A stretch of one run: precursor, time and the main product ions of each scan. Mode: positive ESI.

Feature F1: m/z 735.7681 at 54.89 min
719.8850 = 54 | 718.8679 = 205 | 701.2623 = 35 | 680.8278 = 59 | 678.7511 = 43 | 677.8604 = 26 | 649.7225 = 28 | 500.6604 = 23 | 482.7849 = 21 | 370.4531 = 193 | 186.2087 = 70 | 185.2386 = 122 | 184.2002 = 999

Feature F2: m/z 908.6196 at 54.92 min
890.9634 = 999 | 880.8456 = 240 | 876.8547 = 258 | 873.9587 = 242 | 864.0487 = 348 | 848.9657 = 232 | 822.0914 = 321 | 797.1263 = 232 | 795.9425 = 550 | 769.8219 = 262 | 723.8181 = 231 | 677.7040 = 307 | 646.7053 = 450 | 541.7214 = 378 | 348.3946 = 297 | 347.2770 = 310 | 341.8794 = 263 | 199.1957 = 265

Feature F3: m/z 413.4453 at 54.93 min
371.2596 = 36 | 370.0654 = 240 | 369.3506 = 999 | 353.3827 = 42 | 341.8859 = 110 | 324.6928 = 91 | 285.3290 = 31 | 269.3241 = 59 | 257.3085 = 59 | 240.2726 = 153 | 223.7477 = 44 | 213.0906 = 53 | 198.2543 = 42 | 189.2086 = 75 | 184.2087 = 42 | 129.0961 = 32 | 123.0862 = 56

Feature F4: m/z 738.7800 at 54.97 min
695.4673 = 94 | 681.1866 = 42 | 679.4692 = 355 | 674.3840 = 38 | 597.4848 = 999 | 575.5014 = 751 | 568.7679 = 43 | 533.4877 = 84 | 470.8564 = 46 | 415.2256 = 44 | 368.3867 = 58 | 279.2682 = 120 | 185.0771 = 74 | 184.0733 = 335 | 164.0082 = 944 | 146.9817 = 517 | 139.1107 = 38 | 120.9660 = 483

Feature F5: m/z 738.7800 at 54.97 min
721.7216 = 27 | 720.8832 = 98 | 695.6842 = 866 | 682.7180 = 29 | 680.7635 = 60 | 679.7184 = 999 | 679.0961 = 60 | 615.8180 = 68 | 597.6965 = 490 | 583.6980 = 22 | 164.0720 = 37

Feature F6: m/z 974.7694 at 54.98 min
607.3903 = 85 | 551.3279 = 466 | 495.2649 = 999 | 439.2029 = 411 | 383.1396 = 40 | 372.2047 = 31 | 368.3879 = 93

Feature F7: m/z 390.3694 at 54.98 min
390.3705 = 999 | 321.6575 = 12 | 306.1808 = 79 | 295.0308 = 12 | 292.2999 = 217 | 291.2846 = 13 | 216.9165 = 10 | 171.8822 = 15 | 157.8473 = 13 | 151.0544 = 10

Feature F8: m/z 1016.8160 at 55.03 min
1001.2181 = 129 | 1000.1221 = 495 | 999.0619 = 999 | 985.0848 = 275 | 957.9143 = 149 | 957.1116 = 238 | 887.0266 = 178 | 813.5201 = 128 | 793.0206 = 293 | 744.0015 = 167 | 654.8158 = 146 | 607.6923 = 130 | 603.7286 = 280 | 431.7339 = 225 | 430.5193 = 137 | 414.4237 = 175 | 412.3703 = 165 | 307.3212 = 141

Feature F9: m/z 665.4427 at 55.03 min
648.8136 = 158 | 647.7416 = 478 | 646.7584 = 445 | 630.7929 = 77 | 629.8355 = 45 | 619.7529 = 49 | 610.5464 = 52 | 609.5977 = 999 | 608.5866 = 860 | 607.6083 = 152 | 605.6854 = 56 | 581.6547 = 110 | 580.6962 = 144 | 555.5217 = 53 | 553.5219 = 99 | 552.6199 = 80 | 342.3461 = 43 | 306.3035 = 30

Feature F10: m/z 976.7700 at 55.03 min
553.3339 = 42 | 552.3314 = 64 | 551.3286 = 25 | 497.2714 = 67 | 496.2688 = 143 | 495.2649 = 73 | 441.2111 = 25 | 440.2060 = 57 | 439.2021 = 29 | 309.2786 = 999 | 281.2473 = 959

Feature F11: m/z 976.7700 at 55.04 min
610.5892 = 22 | 609.5574 = 777 | 608.5794 = 999 | 607.5667 = 387 | 553.4998 = 131 | 552.5056 = 188 | 551.5099 = 84 | 496.5065 = 48 | 495.4311 = 23 | 309.3696 = 234 | 281.3020 = 190

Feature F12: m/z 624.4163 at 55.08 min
608.6367 = 31 | 607.7128 = 303 | 606.7809 = 951 | 605.8344 = 171 | 592.7827 = 34 | 578.8607 = 54 | 569.3011 = 60 | 568.5540 = 999 | 567.7728 = 165 | 566.8688 = 162 | 564.8305 = 58 | 561.7422 = 30 | 512.4303 = 87 | 424.7529 = 44 | 369.3268 = 31 | 334.6906 = 31 | 297.2975 = 32 | 295.3515 = 59

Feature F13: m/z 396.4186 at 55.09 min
351.8127 = 127 | 342.0193 = 186 | 341.3192 = 999 | 338.6988 = 157 | 336.7821 = 478 | 328.6514 = 94 | 255.2835 = 108 | 239.2301 = 132 | 166.1423 = 126 | 142.9651 = 92 | 139.1120 = 157

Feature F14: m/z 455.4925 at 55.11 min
410.4000 = 50 | 396.4114 = 543 | 395.4054 = 68 | 394.4004 = 48 | 356.3801 = 84 | 355.3764 = 37 | 354.4008 = 127 | 353.3963 = 40 | 338.3691 = 182 | 337.3651 = 89 | 336.3615 = 43 | 256.2632 = 155 | 218.1538 = 999 | 203.1428 = 73 | 201.1272 = 477 | 115.0945 = 103 | 114.0911 = 232 | 100.0756 = 43

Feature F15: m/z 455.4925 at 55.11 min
439.5377 = 562 | 438.6597 = 859 | 437.6603 = 129 | 425.6972 = 102 | 421.7279 = 208 | 421.0475 = 175 | 401.3163 = 212 | 397.3967 = 299 | 382.4082 = 153 | 364.4261 = 67 | 334.1779 = 81 | 287.2962 = 78 | 219.1584 = 84 | 218.2432 = 999 | 204.1996 = 117 | 203.1718 = 261 | 202.1237 = 90 | 201.1776 = 559

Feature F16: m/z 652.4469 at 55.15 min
551.3283 = 226 | 495.2651 = 999 | 439.2031 = 748 | 383.1402 = 133

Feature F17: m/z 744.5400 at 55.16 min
604.8241 = 23 | 603.7527 = 999 | 602.8077 = 150 | 601.7595 = 94 | 185.1078 = 42 | 184.1530 = 217

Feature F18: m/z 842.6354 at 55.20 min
824.9266 = 50 | 807.7340 = 20 | 784.9021 = 140 | 782.7627 = 24 | 658.6326 = 52 | 657.7849 = 999 | 656.7425 = 182 | 655.7877 = 65 | 184.1876 = 276

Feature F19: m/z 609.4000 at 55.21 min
591.8716 = 45 | 590.7970 = 36 | 554.4976 = 22 | 553.5247 = 999 | 552.5431 = 365 | 551.5032 = 40 | 497.4653 = 100 | 496.4318 = 57

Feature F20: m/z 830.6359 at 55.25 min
812.8419 = 456 | 772.7471 = 343 | 771.7255 = 866 | 770.9514 = 105 | 743.7150 = 190 | 732.8177 = 157 | 732.1320 = 63 | 718.9597 = 126 | 717.9642 = 70 | 661.6113 = 115 | 647.8004 = 136 | 645.7734 = 999 | 644.8214 = 184 | 643.8369 = 100 | 631.7885 = 105 | 575.7859 = 201 | 246.1460 = 111 | 184.1260 = 788

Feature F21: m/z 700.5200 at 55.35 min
682.7250 = 346 | 681.7228 = 181 | 559.7466 = 31 | 392.4651 = 70 | 391.4154 = 134 | 390.3914 = 99 | 366.3854 = 460 | 365.3699 = 999 | 364.3727 = 807 | 337.3575 = 146 | 336.3587 = 258 | 335.3418 = 155 | 310.3602 = 21

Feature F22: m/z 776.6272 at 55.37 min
187.0814 = 59 | 186.0775 = 260 | 185.0769 = 264 | 184.0732 = 999 | 124.9998 = 66 | 121.1010 = 30 | 111.1166 = 21 | 109.1013 = 21 | 104.1068 = 20 | 98.9840 = 21 | 97.1013 = 38 | 95.0857 = 42

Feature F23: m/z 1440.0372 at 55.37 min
1298.1072 = 56 | 1262.3151 = 45 | 1259.3180 = 64 | 1113.2313 = 44 | 1000.3729 = 49 | 832.7912 = 46 | 632.0063 = 50 | 601.5167 = 162 | 535.0770 = 46 | 447.9022 = 47 | 422.1729 = 48 | 411.6794 = 47 | 388.8021 = 51 | 281.9366 = 43 | 186.0782 = 53 | 185.0773 = 135 | 184.0732 = 999 | 159.9705 = 45

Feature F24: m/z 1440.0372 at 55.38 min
965.0680 = 111 | 785.9319 = 24 | 784.9516 = 76 | 742.6969 = 829 | 721.8243 = 37 | 720.8209 = 56 | 719.7806 = 42 | 718.8948 = 35 | 698.6785 = 286 | 601.7275 = 999 | 364.4372 = 83 | 335.4007 = 32

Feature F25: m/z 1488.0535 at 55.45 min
1429.4867 = 99 | 1013.0337 = 210 | 786.9387 = 139 | 784.8362 = 173 | 772.8365 = 999 | 769.8983 = 191 | 768.9191 = 121 | 746.7933 = 101 | 742.9120 = 77 | 730.7295 = 116 | 719.7603 = 106 | 718.8712 = 96 | 716.7311 = 767 | 704.7943 = 76 | 698.7029 = 656 | 605.8096 = 326 | 603.7152 = 121 | 557.7301 = 76

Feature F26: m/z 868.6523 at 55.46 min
851.9829 = 253 | 850.9939 = 599 | 836.8020 = 245 | 810.8999 = 999 | 810.0813 = 162 | 808.7458 = 120 | 793.0278 = 95 | 756.8165 = 326 | 747.7487 = 103 | 736.8807 = 139 | 735.8763 = 82 | 683.8851 = 894 | 683.1331 = 114 | 674.7400 = 93 | 673.7057 = 134 | 588.7480 = 109 | 307.3457 = 103 | 184.1961 = 392

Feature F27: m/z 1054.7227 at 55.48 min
1037.0338 = 70 | 892.8817 = 385 | 891.7380 = 28 | 730.8036 = 202 | 729.8842 = 38 | 568.7604 = 999 | 550.7387 = 231

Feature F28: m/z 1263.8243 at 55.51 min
1217.3365 = 382 | 1206.0754 = 229 | 1179.1571 = 193 | 1151.4622 = 268 | 1037.1526 = 235 | 1023.8584 = 192 | 972.8601 = 999 | 810.8998 = 477 | 705.6499 = 250 | 700.8268 = 328 | 687.5557 = 425 | 649.1454 = 372 | 647.7484 = 360 | 646.9949 = 330 | 630.8660 = 245 | 629.9751 = 234 | 611.1410 = 231 | 412.7364 = 296

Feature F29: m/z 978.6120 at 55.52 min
784.5317 = 85 | 516.2092 = 65 | 427.8597 = 71 | 310.2818 = 513 | 309.2788 = 821 | 307.2635 = 129 | 295.2971 = 71 | 284.2673 = 94 | 283.2635 = 248 | 282.2509 = 501 | 281.2477 = 999 | 184.0733 = 294 | 182.8532 = 63 | 142.8708 = 67 | 116.8722 = 63 | 97.1010 = 68

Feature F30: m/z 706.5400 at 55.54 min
688.8417 = 38 | 687.7935 = 45 | 565.7504 = 456 | 564.7628 = 243 | 563.7524 = 62 | 185.1671 = 55 | 184.1953 = 999

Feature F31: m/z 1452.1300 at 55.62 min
1393.3962 = 43 | 917.8152 = 107 | 901.8918 = 34 | 748.8394 = 140 | 736.8608 = 21 | 735.7723 = 98 | 734.7910 = 676 | 732.8314 = 135 | 719.7015 = 39 | 718.8141 = 999 | 717.8967 = 101 | 716.7469 = 68

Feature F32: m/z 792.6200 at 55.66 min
734.9156 = 28 | 651.7516 = 202 | 630.8855 = 64 | 614.8772 = 37 | 612.8441 = 246 | 607.7936 = 999 | 606.8223 = 178 | 605.7869 = 132

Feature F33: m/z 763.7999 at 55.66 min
705.4756 = 54 | 641.6451 = 30 | 623.4977 = 182 | 601.5189 = 113 | 581.4963 = 36 | 467.4848 = 33 | 383.4075 = 252 | 382.4034 = 266 | 322.8655 = 30 | 275.2055 = 30 | 244.1873 = 31 | 186.0795 = 44 | 185.0769 = 167 | 184.0732 = 999 | 182.0964 = 30 | 164.0082 = 188 | 146.9820 = 86 | 120.9656 = 87

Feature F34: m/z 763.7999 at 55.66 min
746.9290 = 183 | 722.6089 = 51 | 721.7377 = 599 | 706.8170 = 44 | 705.7689 = 498 | 705.1636 = 24 | 641.7430 = 34 | 624.7783 = 41 | 623.7687 = 999 | 581.8164 = 22 | 579.8368 = 260 | 578.8984 = 76 | 577.9298 = 33 | 534.8337 = 26 | 511.2095 = 23 | 384.8844 = 28 | 185.1276 = 75 | 184.1767 = 176

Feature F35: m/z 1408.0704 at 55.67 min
1372.0308 = 38 | 1366.0764 = 24 | 1343.0448 = 50 | 1259.6727 = 30 | 1116.9370 = 25 | 1025.0491 = 30 | 943.9884 = 39 | 926.8568 = 41 | 811.9281 = 28 | 810.8938 = 283 | 785.0374 = 39 | 772.8335 = 82 | 735.8447 = 74 | 734.8390 = 999 | 706.9199 = 112 | 641.4365 = 40 | 422.2617 = 40 | 364.4171 = 81

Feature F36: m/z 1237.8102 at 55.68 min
1219.8934 = 140 | 1179.7100 = 133 | 1052.7725 = 316 | 1051.9513 = 187 | 997.4857 = 234 | 996.7504 = 287 | 940.9539 = 999 | 939.7461 = 346 | 830.5944 = 461 | 817.5621 = 276 | 812.9349 = 319 | 811.9130 = 332 | 810.8870 = 415 | 784.9933 = 292 | 784.0474 = 223 | 679.4976 = 154 | 462.7355 = 262 | 262.1629 = 310

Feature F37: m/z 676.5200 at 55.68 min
383.4045 = 40 | 366.2659 = 89 | 365.2635 = 118 | 364.2629 = 102 | 313.2641 = 666 | 312.2612 = 999 | 311.2576 = 713 | 286.2458 = 56 | 268.2937 = 34 | 267.2871 = 104 | 266.2836 = 78 | 237.2218 = 38 | 135.1166 = 41 | 123.1162 = 43 | 121.1016 = 49 | 97.1008 = 46 | 95.0856 = 52 | 93.0693 = 36

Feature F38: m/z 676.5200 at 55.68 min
658.7479 = 322 | 657.7635 = 48 | 535.7113 = 44 | 366.4232 = 624 | 365.4349 = 999 | 364.4301 = 673 | 337.3726 = 24 | 336.3626 = 27

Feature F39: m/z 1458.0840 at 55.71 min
1398.6787 = 103 | 784.8121 = 162 | 756.6884 = 83 | 752.8055 = 63 | 743.7861 = 60 | 742.8120 = 366 | 739.2092 = 154 | 737.8539 = 96 | 736.9296 = 185 | 735.8528 = 180 | 734.9022 = 999 | 722.9907 = 193 | 721.8546 = 132 | 719.8489 = 91 | 716.9766 = 155 | 601.8018 = 257 | 575.8475 = 60 | 334.2791 = 62

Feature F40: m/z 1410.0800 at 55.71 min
1391.6001 = 108 | 1374.7252 = 280 | 1340.9175 = 965 | 1204.9988 = 166 | 859.7770 = 999 | 858.8109 = 855 | 814.7163 = 141 | 811.7251 = 152 | 767.0892 = 112 | 737.0332 = 404 | 735.7755 = 846 | 734.7113 = 207 | 726.4910 = 95 | 718.9465 = 152 | 706.8882 = 171 | 692.8185 = 423 | 616.7872 = 101 | 308.2664 = 121

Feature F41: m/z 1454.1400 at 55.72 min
1395.4690 = 30 | 1394.4994 = 61 | 918.9016 = 106 | 917.9424 = 83 | 902.9688 = 45 | 901.9304 = 29 | 750.9278 = 26 | 749.8135 = 132 | 748.9127 = 117 | 736.7800 = 164 | 735.7971 = 608 | 734.8026 = 542 | 733.9453 = 125 | 732.9254 = 97 | 720.7953 = 223 | 719.7929 = 999 | 718.7847 = 868

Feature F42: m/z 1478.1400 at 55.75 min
1419.4369 = 75 | 927.9811 = 51 | 917.9436 = 99 | 774.8939 = 31 | 760.8041 = 127 | 759.8030 = 40 | 758.8466 = 146 | 757.8278 = 47 | 749.9023 = 38 | 748.9000 = 137 | 744.8163 = 999 | 743.8113 = 347 | 742.8012 = 322 | 736.8962 = 86 | 735.7748 = 299 | 734.7842 = 825 | 732.9904 = 30 | 718.7799 = 212

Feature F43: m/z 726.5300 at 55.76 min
708.7518 = 214 | 707.7488 = 260 | 564.7964 = 61 | 548.6914 = 29 | 546.7115 = 197 | 392.4267 = 370 | 391.4327 = 999 | 390.4522 = 837 | 364.4472 = 21 | 337.3626 = 68 | 336.3940 = 197 | 335.4006 = 153

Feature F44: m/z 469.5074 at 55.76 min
461.7013 = 79 | 452.6726 = 999 | 441.6788 = 44 | 440.3456 = 57 | 438.6542 = 56 | 437.7227 = 65 | 436.8508 = 58 | 434.6507 = 129 | 426.7472 = 48 | 425.8040 = 57 | 413.3472 = 201 | 409.4751 = 119 | 394.8107 = 56 | 393.7347 = 63 | 382.6839 = 243 | 356.4262 = 45 | 314.3855 = 43 | 213.2348 = 48

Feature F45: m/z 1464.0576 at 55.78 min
1404.5358 = 237 | 1358.3564 = 141 | 1013.1528 = 483 | 927.9956 = 133 | 810.8469 = 90 | 746.9657 = 329 | 745.8751 = 688 | 744.8494 = 844 | 743.8493 = 98 | 734.8883 = 467 | 730.9103 = 308 | 720.9153 = 195 | 719.8944 = 716 | 718.8656 = 798 | 704.9212 = 90 | 674.7143 = 999 | 673.7935 = 101 | 605.7718 = 575

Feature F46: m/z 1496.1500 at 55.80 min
1437.4661 = 48 | 1436.4376 = 78 | 944.9128 = 50 | 943.9539 = 43 | 918.8746 = 60 | 917.9048 = 35 | 776.8333 = 32 | 775.8541 = 153 | 774.8369 = 129 | 762.7859 = 218 | 761.8114 = 999 | 760.8253 = 876 | 750.7847 = 30 | 749.8054 = 135 | 748.8114 = 117 | 736.7910 = 179 | 735.7899 = 899 | 734.7806 = 781

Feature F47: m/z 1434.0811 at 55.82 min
1177.9050 = 78 | 1176.2766 = 88 | 1142.9945 = 62 | 1137.1975 = 83 | 1111.5150 = 99 | 901.8080 = 125 | 899.7889 = 177 | 840.7230 = 77 | 810.9493 = 78 | 761.8395 = 201 | 760.8510 = 985 | 734.8621 = 132 | 732.8710 = 154 | 730.7552 = 100 | 718.9050 = 999 | 716.8044 = 844 | 692.8828 = 70 | 672.9370 = 60

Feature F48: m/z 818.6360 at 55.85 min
800.8234 = 65 | 760.7970 = 190 | 759.6812 = 26 | 633.7480 = 999 | 632.7947 = 179 | 631.7589 = 138 | 184.2030 = 43

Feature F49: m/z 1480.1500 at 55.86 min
1421.5817 = 64 | 1420.5381 = 70 | 944.9314 = 102 | 944.0151 = 67 | 775.8454 = 150 | 774.8668 = 106 | 762.7899 = 170 | 761.8239 = 718 | 760.8641 = 616 | 745.8481 = 207 | 744.8646 = 162 | 735.9164 = 100 | 734.8990 = 132 | 733.8692 = 103 | 732.8501 = 112 | 720.8139 = 213 | 719.8123 = 999 | 718.7983 = 943

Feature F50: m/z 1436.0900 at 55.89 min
1253.6034 = 35 | 902.0173 = 131 | 885.9354 = 86 | 884.9984 = 69 | 859.8497 = 21 | 859.0795 = 79 | 842.9955 = 26 | 779.0234 = 30 | 762.9915 = 115 | 761.9675 = 231 | 760.8538 = 67 | 732.8776 = 152 | 719.8490 = 161 | 718.7513 = 999 | 716.8445 = 30 | 692.8343 = 31 | 656.5978 = 22 | 622.0662 = 27

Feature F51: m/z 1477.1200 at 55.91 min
1417.5370 = 92 | 943.9513 = 73 | 899.8213 = 81 | 775.9159 = 72 | 774.8856 = 169 | 761.8199 = 366 | 760.7900 = 999 | 756.7924 = 62 | 748.7390 = 68 | 743.8231 = 122 | 742.8826 = 401 | 735.8563 = 86 | 734.7849 = 336 | 731.7994 = 66 | 730.7877 = 118 | 718.7488 = 60 | 717.7938 = 330 | 716.7679 = 956

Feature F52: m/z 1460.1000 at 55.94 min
1436.3584 = 108 | 1403.6572 = 82 | 1397.4601 = 28 | 1356.5426 = 92 | 1326.0850 = 28 | 1274.4265 = 32 | 1103.0142 = 34 | 882.9161 = 34 | 842.9844 = 61 | 817.5723 = 28 | 786.8915 = 55 | 760.8800 = 999 | 744.3401 = 164 | 742.9821 = 53 | 734.8684 = 51 | 718.7872 = 42 | 716.6973 = 72 | 664.6601 = 35

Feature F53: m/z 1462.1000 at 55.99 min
1372.2369 = 29 | 1317.7334 = 454 | 885.8844 = 808 | 884.8448 = 999 | 762.8610 = 102 | 761.9332 = 123 | 760.8928 = 101 | 745.9664 = 21 | 744.9954 = 88 | 718.7845 = 106 | 308.2849 = 112

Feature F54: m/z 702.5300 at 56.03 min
680.9753 = 33 | 416.3512 = 40 | 392.2839 = 121 | 391.2790 = 161 | 390.2766 = 124 | 321.0234 = 37 | 313.2641 = 570 | 312.2613 = 999 | 311.2578 = 812 | 234.2460 = 39 | 173.9031 = 34 | 136.1224 = 31 | 119.9003 = 39 | 106.9198 = 46 | 103.8881 = 31 | 102.0135 = 36

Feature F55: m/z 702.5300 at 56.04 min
684.7412 = 287 | 683.7263 = 78 | 392.4173 = 619 | 391.3689 = 999 | 390.4207 = 653 | 312.3607 = 170 | 311.3765 = 124 | 184.1930 = 23

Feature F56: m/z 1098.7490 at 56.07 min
1081.0861 = 24 | 936.8994 = 343 | 774.7499 = 197 | 613.5015 = 47 | 612.7787 = 999 | 594.8323 = 105

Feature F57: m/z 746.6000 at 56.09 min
729.2542 = 44 | 728.0570 = 25 | 703.8398 = 55 | 679.4297 = 26 | 606.7039 = 23 | 605.5856 = 54 | 513.9391 = 66 | 513.0343 = 23 | 411.7874 = 23 | 186.1773 = 103 | 185.2389 = 275 | 184.1661 = 999

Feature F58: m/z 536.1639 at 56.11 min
503.1067 = 27 | 415.0361 = 460 | 359.0282 = 163 | 355.0695 = 25 | 344.9760 = 219 | 341.0174 = 68 | 340.3206 = 28 | 326.9652 = 31 | 299.0615 = 999 | 281.0509 = 547 | 239.0947 = 60 | 225.0425 = 37 | 223.0632 = 97 | 221.0840 = 100 | 167.0553 = 187 | 149.0448 = 484

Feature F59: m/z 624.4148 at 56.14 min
615.6863 = 113 | 613.6886 = 126 | 609.7886 = 199 | 607.6088 = 689 | 606.8705 = 706 | 596.8512 = 129 | 589.8845 = 336 | 570.7072 = 155 | 568.4697 = 999 | 566.8680 = 319 | 563.9379 = 280 | 536.9156 = 147 | 523.7330 = 189 | 484.4583 = 95 | 472.7040 = 120 | 436.4288 = 102 | 248.2907 = 120 | 184.0581 = 108

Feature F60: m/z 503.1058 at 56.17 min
415.0359 = 486 | 359.0280 = 274 | 344.9759 = 519 | 341.0170 = 107 | 326.9653 = 75 | 299.0613 = 905 | 283.0303 = 21 | 281.0508 = 465 | 239.0945 = 118 | 221.0840 = 205 | 167.0552 = 386 | 149.0447 = 999

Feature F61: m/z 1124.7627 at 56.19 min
1114.5732 = 102 | 1069.0391 = 184 | 1067.5615 = 174 | 1066.2153 = 182 | 1013.1322 = 415 | 963.2063 = 187 | 895.4038 = 91 | 826.8717 = 219 | 727.7195 = 91 | 655.1964 = 88 | 638.9492 = 999 | 550.2599 = 88 | 452.8342 = 166 | 375.1829 = 87 | 359.7294 = 169 | 304.0932 = 100 | 271.7318 = 84 | 233.1479 = 85

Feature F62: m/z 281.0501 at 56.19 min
278.7733 = 298 | 266.1740 = 269 | 265.0627 = 154 | 263.3012 = 405 | 238.2978 = 517 | 235.1562 = 294 | 222.2692 = 132 | 209.1036 = 129 | 207.1130 = 999 | 206.2397 = 971 | 205.2196 = 566 | 185.1187 = 264 | 182.2260 = 548 | 181.2303 = 498 | 175.9767 = 244 | 153.1203 = 159 | 135.1028 = 271 | 123.1474 = 540

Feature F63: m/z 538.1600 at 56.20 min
417.0346 = 755 | 416.0366 = 113 | 415.0364 = 96 | 361.0261 = 232 | 346.9738 = 264 | 344.9760 = 109 | 301.0588 = 999 | 300.0625 = 403 | 299.0616 = 840 | 283.0484 = 538 | 282.0514 = 217 | 281.0511 = 445 | 223.0658 = 116 | 221.0844 = 125 | 167.0554 = 298 | 151.0415 = 183 | 150.0436 = 91 | 149.0449 = 753

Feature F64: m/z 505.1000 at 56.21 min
445.2708 = 131 | 417.0343 = 504 | 361.0263 = 202 | 346.9731 = 438 | 345.9753 = 139 | 344.9762 = 155 | 301.0583 = 539 | 300.0609 = 230 | 299.0612 = 544 | 283.0481 = 243 | 282.0506 = 112 | 281.0509 = 290 | 221.0845 = 131 | 169.0512 = 112 | 167.0552 = 377 | 151.0415 = 276 | 150.0432 = 98 | 149.0447 = 999

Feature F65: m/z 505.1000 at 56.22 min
488.7887 = 39 | 487.7218 = 74 | 486.4715 = 22 | 445.3934 = 64 | 418.1597 = 33 | 417.2132 = 521 | 416.2496 = 127 | 415.2481 = 36 | 343.2168 = 208 | 342.3383 = 70 | 341.1447 = 69 | 301.2184 = 38 | 283.2549 = 999 | 282.2048 = 528 | 281.1788 = 696 | 223.2000 = 66 | 222.2061 = 73 | 221.1771 = 146

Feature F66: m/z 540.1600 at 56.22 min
419.0321 = 641 | 418.0347 = 193 | 417.0340 = 252 | 363.0232 = 177 | 348.9702 = 176 | 346.9737 = 197 | 303.0560 = 384 | 302.0592 = 332 | 301.0584 = 999 | 300.0616 = 278 | 299.0614 = 297 | 285.0449 = 224 | 284.0485 = 159 | 283.0479 = 489 | 282.0514 = 148 | 167.0553 = 223 | 151.0414 = 452 | 149.0447 = 517

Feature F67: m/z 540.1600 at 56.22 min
523.8834 = 35 | 523.2225 = 999 | 507.2818 = 355 | 506.4249 = 32 | 285.1409 = 49 | 284.1827 = 41 | 283.1377 = 105 | 282.1389 = 30 | 281.1348 = 26

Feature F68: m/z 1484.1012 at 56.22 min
1383.9174 = 113 | 1366.2656 = 52 | 1313.2579 = 50 | 1188.1316 = 213 | 951.9014 = 92 | 786.9179 = 536 | 784.7073 = 66 | 762.9902 = 313 | 761.9249 = 999 | 760.7964 = 379 | 750.8975 = 77 | 744.8405 = 201 | 743.9905 = 48 | 742.8253 = 157 | 735.1220 = 56 | 724.9327 = 74 | 405.1808 = 53 | 366.0954 = 45

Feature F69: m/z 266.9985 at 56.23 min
258.9206 = 999 | 256.1766 = 369 | 210.1828 = 423 | 136.1106 = 287 | 91.9136 = 309

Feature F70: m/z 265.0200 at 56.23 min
246.7548 = 999 | 237.0888 = 61 | 229.2126 = 358 | 220.2509 = 62 | 219.1164 = 78 | 165.1782 = 68 | 153.0242 = 700 | 149.1761 = 386 | 141.1133 = 154 | 140.1859 = 111 | 126.8787 = 164

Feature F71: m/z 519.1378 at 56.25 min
415.0362 = 71 | 402.1160 = 42 | 359.0305 = 105 | 344.9763 = 296 | 341.0183 = 48 | 326.9638 = 47 | 299.0614 = 999 | 281.0507 = 470 | 239.0958 = 62 | 225.0432 = 62 | 223.0624 = 78 | 221.0839 = 72 | 195.9268 = 41 | 167.0555 = 199 | 149.0447 = 486 | 147.0230 = 37 | 123.0117 = 41 | 109.1013 = 58

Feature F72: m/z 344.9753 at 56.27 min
328.2335 = 999 | 327.3355 = 975 | 286.2672 = 105 | 273.1264 = 150 | 227.0859 = 350 | 198.7905 = 89 | 141.1785 = 219

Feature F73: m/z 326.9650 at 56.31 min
326.9644 = 999 | 311.9401 = 42 | 296.9173 = 11 | 294.1364 = 6 | 251.0475 = 20 | 237.1824 = 6 | 233.0353 = 29 | 192.8050 = 7 | 153.0700 = 18 | 148.8296 = 7 | 142.9158 = 6 | 98.9850 = 8

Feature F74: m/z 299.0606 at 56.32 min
267.8096 = 839 | 199.8174 = 798 | 172.8304 = 829 | 166.0705 = 814 | 145.0470 = 889 | 100.9156 = 784 | 90.0742 = 999

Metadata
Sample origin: Homo sapiens
MS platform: LTQ Orbitrap Velos
Time: 24 h
Method: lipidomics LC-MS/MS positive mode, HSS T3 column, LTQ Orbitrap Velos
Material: primary human airway epithelial cells
Treatment: mock infection
Project: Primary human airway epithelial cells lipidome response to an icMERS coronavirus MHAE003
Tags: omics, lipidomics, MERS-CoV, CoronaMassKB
